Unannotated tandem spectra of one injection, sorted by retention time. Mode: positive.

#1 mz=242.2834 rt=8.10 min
above 30% of base peak: 242.281. below 10%: 210.195 199.060 95.082.

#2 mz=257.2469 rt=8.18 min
above 30% of base peak: 257.243 229.213. below 10%: 247.227 230.217 205.185 193.202 191.178 151.149 137.129 98.095.

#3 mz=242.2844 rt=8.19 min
above 30% of base peak: 242.281. 10-30%: 202.113 191.188. below 10%: 215.190 157.121 153.130.

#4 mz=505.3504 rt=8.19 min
above 30% of base peak: 505.346 503.353 503.275. 10-30%: 503.326 305.239 297.153 249.187 249.110 243.152 172.110.

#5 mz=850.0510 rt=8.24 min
above 30% of base peak: 850.053 807.992. 10-30%: 809.003 675.983 563.973 339.936. below 10%: 847.564 676.981 246.919 236.962.

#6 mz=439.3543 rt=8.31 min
above 30% of base peak: 439.360. 10-30%: 95.083. below 10%: 273.181 189.161 167.072 163.113 153.090 149.061 137.098 101.062.

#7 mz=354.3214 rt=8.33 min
above 30% of base peak: 354.320 337.338 332.301 331.312 293.282. 10-30%: 331.281 313.334 272.145 239.197 87.061.

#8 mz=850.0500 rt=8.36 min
above 30% of base peak: 807.999. 10-30%: 850.047 809.000. below 10%: 675.983 655.981 563.973 469.291 299.933 237.148 157.100.

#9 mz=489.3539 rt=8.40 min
above 30% of base peak: 489.350 233.113. 10-30%: 234.119. below 10%: 487.367 487.327 427.339 235.132 225.112 173.076 166.090.

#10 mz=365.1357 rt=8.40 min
above 30% of base peak: 365.136. below 10%: 347.175 331.229 319.311 306.243 249.108 183.100 175.127 154.095 87.042.

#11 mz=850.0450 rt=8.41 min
above 30% of base peak: 850.041 808.002. 10-30%: 809.001 675.980 469.294 457.287. below 10%: 810.015 563.967 458.295 143.105.

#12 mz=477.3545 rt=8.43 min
above 30% of base peak: 477.354. below 10%: 475.327 387.364 249.056 240.130 199.131 178.167 125.101 95.046 87.050.

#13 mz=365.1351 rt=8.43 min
above 30% of base peak: 365.134. 10-30%: 295.116 163.074. below 10%: 349.344 325.160 183.161 165.128 124.072 116.078 113.076.

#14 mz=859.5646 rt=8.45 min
above 30% of base peak: 470.301 469.295. 10-30%: 857.664 856.667. below 10%: 857.593 857.556 855.650 405.226 308.189 165.114.

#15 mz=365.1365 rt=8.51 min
above 30% of base peak: 365.136. 10-30%: 363.171 347.327 314.112 245.133 196.218 149.126 149.023 147.076. below 10%: 153.073.

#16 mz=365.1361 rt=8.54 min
above 30% of base peak: 365.131. 10-30%: 363.212 307.162 265.150 258.253 242.108 223.091 212.084 170.119 163.147.

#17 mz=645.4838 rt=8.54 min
above 30% of base peak: 645.488. below 10%: 643.458 642.466 629.441 606.401 397.348 367.303 265.127 233.177 213.135.

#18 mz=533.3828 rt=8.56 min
above 30% of base peak: 533.381. below 10%: 531.397 280.270 277.145 263.241 255.230 241.218 211.127 147.040 109.100.

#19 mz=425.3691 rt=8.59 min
above 30% of base peak: 425.366. 10-30%: 423.328 389.369 379.301 285.254 203.179 163.142 147.120 137.131 87.041.

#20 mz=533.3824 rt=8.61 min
above 30% of base peak: 533.383. below 10%: 531.456 531.394 531.350 349.263 296.243 293.223 253.150 215.143 173.106.

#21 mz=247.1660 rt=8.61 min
above 30% of base peak: 247.162 124.086. 10-30%: 206.136 165.105 125.089 119.082. below 10%: 167.156 125.034 124.846.

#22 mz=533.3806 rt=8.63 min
above 30% of base peak: 533.379. below 10%: 531.386 337.114 298.288 296.254 280.256 277.215 211.990 109.098 104.067.

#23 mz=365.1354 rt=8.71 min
above 30% of base peak: 365.139. 10-30%: 363.292 321.315 257.270 243.103 167.034. below 10%: 363.258 363.212 327.188 236.134.

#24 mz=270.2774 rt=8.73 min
above 30% of base peak: 270.276. 10-30%: 228.224 224.208 165.092. below 10%: 253.139 233.191 173.075 159.114.

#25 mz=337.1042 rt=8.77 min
above 30% of base peak: 337.104. below 10%: 335.287 321.312 319.190 213.195 173.114 167.135 153.127 107.086 97.104.

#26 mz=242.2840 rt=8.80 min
above 30% of base peak: 242.284. 10-30%: 152.113.

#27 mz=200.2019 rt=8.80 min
above 30% of base peak: 200.201. 10-30%: 181.119.

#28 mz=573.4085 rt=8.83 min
above 30% of base peak: 573.405 319.188 317.170. below 10%: 384.318 339.294 320.194 318.177 297.277 295.222 259.164.

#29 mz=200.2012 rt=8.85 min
above 30% of base peak: 200.198. below 10%: 126.031.

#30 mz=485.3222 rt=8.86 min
above 30% of base peak: 485.323. 10-30%: 250.251 236.242. below 10%: 483.395 483.254 464.442 403.367 393.374 174.061 95.049.

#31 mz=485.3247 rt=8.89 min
above 30% of base peak: 485.322. 10-30%: 466.409 465.484 252.270 239.145 217.205 186.114 157.084 123.112 87.045.

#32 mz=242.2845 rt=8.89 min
above 30% of base peak: 242.281. 10-30%: 226.185 224.178 185.113 183.094 142.934. below 10%: 110.104 107.083.

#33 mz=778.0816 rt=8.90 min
above 30% of base peak: 736.047 693.991. 10-30%: 694.997 173.117 117.094. below 10%: 317.937 234.111 233.991 193.124 175.136.

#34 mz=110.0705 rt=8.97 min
above 30% of base peak: 110.069. 10-30%: 109.102. below 10%: 110.368.

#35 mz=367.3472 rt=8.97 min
above 30% of base peak: 365.139 324.330 275.285 186.985 175.138 173.141 170.133 161.140 148.126 135.122.

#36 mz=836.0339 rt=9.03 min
above 30% of base peak: 836.031 808.021 336.203 283.275 255.160 233.171 175.128 117.092 101.098. 10-30%: 289.227.

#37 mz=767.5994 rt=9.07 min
above 30% of base peak: 767.607. 10-30%: 291.215 233.173 203.127 117.090. below 10%: 764.648 191.128 175.128 111.064 87.046.

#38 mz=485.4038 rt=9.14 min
above 30% of base peak: 485.400 272.169 271.171 147.119. 10-30%: 367.326 309.234 189.167 177.125 163.081 85.105.

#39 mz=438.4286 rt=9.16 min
above 30% of base peak: 438.430. 10-30%: 365.314 361.310 356.365 333.235 230.249 163.115 161.124 153.086 98.983.

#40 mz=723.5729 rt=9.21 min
above 30% of base peak: 723.575 663.451. 10-30%: 664.455 608.404 607.396 496.270 495.267 439.199. below 10%: 552.343 551.321.

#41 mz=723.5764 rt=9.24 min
above 30% of base peak: 723.576 664.460 663.456 607.390 495.264. 10-30%: 608.391 551.331 496.271 439.202 383.140.

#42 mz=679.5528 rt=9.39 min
above 30% of base peak: 679.549. below 10%: 677.399 265.243 233.179 175.133 174.151 127.112 117.097 115.112 115.074.

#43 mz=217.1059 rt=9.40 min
above 30% of base peak: 217.102. 10-30%: 184.172.

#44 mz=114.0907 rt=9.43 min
above 30% of base peak: 114.090. 10-30%: 114.031. below 10%: 113.072 113.055.

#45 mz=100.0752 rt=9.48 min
above 30% of base peak: 100.113 100.077.

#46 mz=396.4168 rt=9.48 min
above 30% of base peak: 396.411. 10-30%: 394.395 219.136 195.121 193.162 165.084 145.106 144.107 125.097 100.073.

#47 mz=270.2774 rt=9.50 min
above 30% of base peak: 270.276. 10-30%: 235.132 233.148 225.181 199.094. below 10%: 253.123 211.121 161.090.

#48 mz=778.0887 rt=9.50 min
above 30% of base peak: 778.088 736.039 693.999. 10-30%: 737.079 695.003 561.974 429.971 407.368 389.927 295.253.

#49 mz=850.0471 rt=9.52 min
above 30% of base peak: 850.052 808.006. 10-30%: 809.004 675.987. below 10%: 563.970 407.305 359.030 319.939 281.252 117.090.

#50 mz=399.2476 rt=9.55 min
above 30% of base peak: 397.347 397.308 343.170 341.191 339.349 299.159 268.217 248.170 215.180 143.013.

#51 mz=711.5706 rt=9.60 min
above 30% of base peak: 711.571. below 10%: 659.457 311.295 297.273 291.214 276.202 231.197 117.090 95.079 87.045.

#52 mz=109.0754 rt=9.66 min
above 30% of base peak: 109.076. 10-30%: 98.949.

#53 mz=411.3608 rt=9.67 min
above 30% of base peak: 411.356. 10-30%: 409.210 343.183 257.054 141.087 109.105 101.056. below 10%: 307.114 211.140 175.148.

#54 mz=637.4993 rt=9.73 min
above 30% of base peak: 637.498. 10-30%: 635.523. below 10%: 617.567 487.268 477.154 423.364 264.263 261.215 241.217 123.081.

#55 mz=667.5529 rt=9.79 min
above 30% of base peak: 667.549. below 10%: 664.549 589.375 424.331 325.267 280.261 276.235 267.169 198.122 135.098.

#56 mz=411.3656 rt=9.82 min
above 30% of base peak: 324.282 255.160 221.035 219.216 177.085 159.112 155.154 141.075 121.098 113.095.

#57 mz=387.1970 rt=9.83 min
above 30% of base peak: 387.199. 10-30%: 385.256 341.192 330.087 327.005. below 10%: 385.372 385.342 321.199 278.156 213.938.

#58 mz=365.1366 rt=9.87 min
above 30% of base peak: 363.209 347.318 318.144 305.267 293.127 248.118 247.134.

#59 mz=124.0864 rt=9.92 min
above 30% of base peak: 124.086. below 10%: 105.954.

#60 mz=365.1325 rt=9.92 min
above 30% of base peak: 365.133 309.088 268.058 226.950 158.963. 10-30%: 321.174 320.862 251.032 227.035 186.988.

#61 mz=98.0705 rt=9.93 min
above 30% of base peak: 98.069 97.076. 10-30%: 98.095.

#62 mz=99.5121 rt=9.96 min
above 30% of base peak: 98.009 97.954 97.008 96.009 90.945 87.004.

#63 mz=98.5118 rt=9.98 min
above 30% of base peak: 97.008 96.009 88.005 87.013 84.942 77.999.

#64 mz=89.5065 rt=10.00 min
above 30% of base peak: 87.005. below 10%: 78.000.

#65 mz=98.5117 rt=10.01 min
above 30% of base peak: 88.005 87.004. 10-30%: 95.010 89.887 88.950 86.941.

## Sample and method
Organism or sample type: Homo sapiens
Mass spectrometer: maXis
Preparation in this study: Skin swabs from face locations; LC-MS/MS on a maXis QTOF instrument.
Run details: treatment: Colgate facial cleanser; material: facial skin swab; time: day 1, 24 hours after first use
Dataset: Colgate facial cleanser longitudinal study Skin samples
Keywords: Facial cleanser, skin, temporal
Repository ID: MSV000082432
